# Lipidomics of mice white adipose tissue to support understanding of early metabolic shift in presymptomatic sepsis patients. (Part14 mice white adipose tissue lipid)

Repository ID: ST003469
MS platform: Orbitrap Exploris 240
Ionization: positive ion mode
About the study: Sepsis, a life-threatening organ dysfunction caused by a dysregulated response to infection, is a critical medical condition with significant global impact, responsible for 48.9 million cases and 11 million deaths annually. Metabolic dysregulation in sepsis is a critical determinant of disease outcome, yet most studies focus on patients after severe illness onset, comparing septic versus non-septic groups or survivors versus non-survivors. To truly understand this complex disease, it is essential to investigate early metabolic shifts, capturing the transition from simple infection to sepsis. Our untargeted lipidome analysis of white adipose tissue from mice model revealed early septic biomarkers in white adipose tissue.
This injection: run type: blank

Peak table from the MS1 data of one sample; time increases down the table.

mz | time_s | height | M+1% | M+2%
624.138 | 787 | 1.0e5 | - | -
646.475 | 787 | 1.0e5 | - | -
573.360 | 787 | 9.9e4 | - | -
572.437 | 787 | 1.9e5 | - | -
731.204 | 787 | 1.2e5 | - | -
598.453 | 787 | 1.1e5 | - | -
702.538 | 787 | 9.6e4 | - | -
774.442 | 787 | 9.4e4 | - | -
484.384 | 788 | 2.1e5 | - | -
797.583 | 788 | 1.4e5 | - | -
781.949 | 788 | 1.3e5 | - | -
735.539 | 788 | 1.3e5 | - | -
782.239 | 788 | 1.3e5 | - | -
369.429 | 788 | 1.1e5 | - | -
801.835 | 788 | 1.5e5 | - | -
332.331 | 788 | 1.4e5 | - | -
636.479 | 788 | 1.3e5 | - | -
382.316 | 788 | 1.2e5 | - | -
952.578 | 788 | 1.2e5 | - | -
593.443 | 788 | 1.2e5 | - | -
805.306 | 788 | 9.8e4 | - | -
228.105 | 789 | 1.8e5 | - | -
514.395 | 789 | 1.7e5 | - | -
724.037 | 790 | 2.2e5 | - | -
738.043 | 790 | 2.1e5 | - | -
857.840 | 790 | 2.1e5 | - | -
600.469 | 790 | 2.0e5 | - | -
1082.803 | 790 | 1.8e5 | - | -
616.463 | 790 | 1.7e5 | - | -
874.638 | 790 | 1.6e5 | - | -
1006.725 | 790 | 1.5e5 | - | -
858.241 | 790 | 1.5e5 | - | -
953.375 | 790 | 1.3e5 | - | -
694.520 | 790 | 1.3e5 | - | -
1053.778 | 790 | 1.2e5 | - | -
769.065 | 790 | 2.3e5 | - | -
771.067 | 790 | 1.9e5 | - | -
1007.727 | 790 | 1.8e5 | - | -
773.067 | 790 | 1.8e5 | - | -
1014.251 | 790 | 1.6e5 | - | -
927.188 | 790 | 1.6e5 | - | -
662.832 | 790 | 1.6e5 | - | -
769.730 | 790 | 1.5e5 | - | -
644.496 | 790 | 1.4e5 | - | -
951.701 | 791 | 2.0e5 | - | -
721.206 | 791 | 2.0e5 | 91 | -
796.750 | 791 | 1.7e5 | - | -
643.485 | 791 | 1.7e5 | - | -
891.649 | 791 | 1.7e5 | - | -
897.663 | 792 | 2.2e5 | - | -
772.068 | 792 | 2.1e5 | - | -
816.598 | 792 | 2.1e5 | - | -
740.880 | 792 | 1.9e5 | - | -
727.381 | 792 | 1.8e5 | - | -
846.233 | 792 | 1.8e5 | - | -
743.212 | 792 | 1.7e5 | - | -
701.193 | 792 | 2.1e5 | 166 | -
850.125 | 792 | 2.1e5 | - | -
902.659 | 792 | 1.6e5 | - | -
772.235 | 793 | 2.3e5 | - | -
922.682 | 793 | 2.2e5 | - | -
895.332 | 793 | 1.9e5 | - | -
837.287 | 794 | 2.2e5 | - | -
705.522 | 794 | 1.8e5 | - | -
662.498 | 794 | 2.2e5 | - | -
817.940 | 794 | 2.1e5 | - | -
759.233 | 794 | 2.1e5 | - | -
768.939 | 795 | 2.2e5 | - | -
831.110 | 795 | 2.1e5 | - | -
884.648 | 796 | 2.3e5 | - | -
834.056 | 801 | 2.3e5 | - | -
814.379 | 802 | 2.2e5 | - | -
938.899 | 802 | 2.3e5 | - | -
1009.750 | 802 | 2.2e5 | - | -
986.134 | 803 | 2.3e5 | - | -
820.938 | 804 | 2.2e5 | - | -
1111.574 | 804 | 1.5e5 | - | -
733.981 | 804 | 2.2e5 | - | -
843.964 | 804 | 2.1e5 | - | -
717.538 | 804 | 1.7e5 | - | -
742.555 | 805 | 2.0e5 | - | -
795.094 | 805 | 2.0e5 | - | -
844.131 | 805 | 1.9e5 | - | -
1140.846 | 805 | 1.8e5 | - | -
750.419 | 805 | 1.8e5 | - | -
1285.197 | 805 | 1.8e5 | - | -
734.123 | 805 | 1.6e5 | - | -
614.409 | 805 | 1.4e5 | - | -
760.463 | 805 | 2.2e5 | - | -
1285.450 | 805 | 2.2e5 | - | -
750.848 | 805 | 2.2e5 | - | -
742.415 | 805 | 2.1e5 | - | -
1054.982 | 805 | 1.9e5 | 56 | -
794.700 | 805 | 1.9e5 | - | -
1020.958 | 805 | 1.9e5 | - | -
1314.722 | 805 | 1.5e5 | - | -
872.485 | 805 | 1.4e5 | 243 | -
849.519 | 805 | 1.4e5 | - | -
785.756 | 806 | 2.1e5 | - | -
1314.471 | 806 | 1.8e5 | 56 | -
725.543 | 806 | 1.8e5 | - | -
1066.590 | 807 | 2.0e5 | 72 | -
815.603 | 807 | 1.8e5 | - | -
1079.202 | 807 | 1.6e5 | - | -
687.444 | 807 | 1.6e5 | - | -
1329.483 | 807 | 1.5e5 | - | -
814.775 | 807 | 1.4e5 | - | -
282.905 | 807 | 1.4e5 | - | -
1055.183 | 807 | 2.2e5 | - | -
783.730 | 807 | 2.2e5 | - | -
1090.610 | 807 | 2.1e5 | - | -
891.998 | 807 | 2.1e5 | - | -
882.158 | 807 | 2.0e5 | 100 | -
901.505 | 807 | 2.0e5 | 133 | -
882.323 | 807 | 2.0e5 | - | -
1343.241 | 807 | 1.9e5 | 124 | -
784.017 | 807 | 1.9e5 | - | -
1328.731 | 807 | 1.5e5 | 125 | -
1102.219 | 808 | 1.9e5 | - | -
1067.393 | 808 | 1.9e5 | - | -
978.760 | 808 | 1.8e5 | - | -
686.204 | 808 | 1.5e5 | - | -
1358.254 | 808 | 1.4e5 | - | -
767.723 | 808 | 1.2e5 | - | -
937.752 | 808 | 9.4e4 | - | -
425.914 | 808 | 8.5e4 | - | -
372.102 | 808 | 8.2e4 | - | -
921.019 | 809 | 2.2e5 | 69 | -
1113.226 | 809 | 2.1e5 | - | -
911.512 | 809 | 2.1e5 | - | -
1102.018 | 809 | 1.9e5 | - | -
1125.234 | 809 | 1.9e5 | - | -
784.160 | 809 | 1.8e5 | - | -
1343.491 | 809 | 1.8e5 | 165 | -
1387.274 | 809 | 1.4e5 | - | -
1372.265 | 809 | 1.3e5 | 97 | -
222.112 | 809 | 1.2e5 | - | -
413.266 | 809 | 1.1e5 | - | -
380.337 | 809 | 8.0e4 | - | -
1090.009 | 809 | 2.2e5 | - | -
1124.833 | 809 | 1.9e5 | - | -
902.007 | 809 | 1.9e5 | - | -
800.314 | 809 | 1.8e5 | - | -
930.692 | 809 | 1.7e5 | 86 | -
940.367 | 809 | 1.7e5 | - | -
1358.004 | 809 | 1.5e5 | 102 | -
1387.523 | 809 | 1.4e5 | - | -
930.528 | 809 | 1.3e5 | 114 | -
836.619 | 809 | 9.7e4 | - | -
350.254 | 809 | 9.2e4 | - | -
663.417 | 809 | 7.2e4 | - | -
940.534 | 810 | 2.3e5 | - | -
1136.843 | 810 | 2.2e5 | - | -
1125.034 | 810 | 2.2e5 | - | -
959.882 | 810 | 2.0e5 | 94 | -
1372.512 | 810 | 1.8e5 | - | -
1113.826 | 810 | 1.8e5 | - | -
950.207 | 810 | 1.7e5 | 125 | -
808.749 | 810 | 1.5e5 | - | -
1148.051 | 810 | 1.4e5 | - | -
1113.024 | 810 | 1.4e5 | - | -
1373.015 | 810 | 1.3e5 | - | -
753.062 | 810 | 1.2e5 | - | -
817.325 | 810 | 1.2e5 | - | -
1401.784 | 810 | 9.6e4 | - | -
1195.821 | 810 | 8.9e4 | - | -
690.501 | 810 | 7.8e4 | - | -
1125.434 | 811 | 1.9e5 | - | -
1159.659 | 811 | 1.8e5 | - | -
825.189 | 811 | 1.8e5 | - | -
950.373 | 811 | 1.7e5 | - | -
959.715 | 811 | 1.6e5 | 96 | -
1171.667 | 811 | 1.5e5 | - | -
817.039 | 811 | 1.5e5 | - | -
1020.844 | 811 | 1.3e5 | 65 | -
1445.316 | 811 | 1.3e5 | - | -
656.401 | 811 | 1.2e5 | - | -
1402.032 | 811 | 1.1e5 | - | -
1171.266 | 811 | 1.1e5 | - | -
716.521 | 811 | 9.4e4 | - | -
720.538 | 811 | 9.3e4 | - | -
702.215 | 811 | 7.5e4 | - | -
1136.439 | 811 | 2.3e5 | - | -
1148.452 | 811 | 2.0e5 | - | -
1171.466 | 811 | 1.8e5 | - | -
1148.250 | 811 | 1.7e5 | - | -
969.387 | 811 | 1.6e5 | 158 | -
1416.548 | 811 | 1.5e5 | - | -
1148.652 | 811 | 1.3e5 | - | -
825.476 | 811 | 1.3e5 | - | -
1171.868 | 811 | 1.3e5 | - | -
979.061 | 811 | 1.2e5 | 96 | -
969.890 | 811 | 1.2e5 | - | -
335.279 | 811 | 9.7e4 | - | -
1459.575 | 811 | 8.5e4 | - | -
964.780 | 812 | 2.3e5 | 53 | -
850.349 | 812 | 2.0e5 | - | -
979.228 | 812 | 1.7e5 | - | -
808.891 | 812 | 1.6e5 | - | -
825.332 | 812 | 1.6e5 | - | -
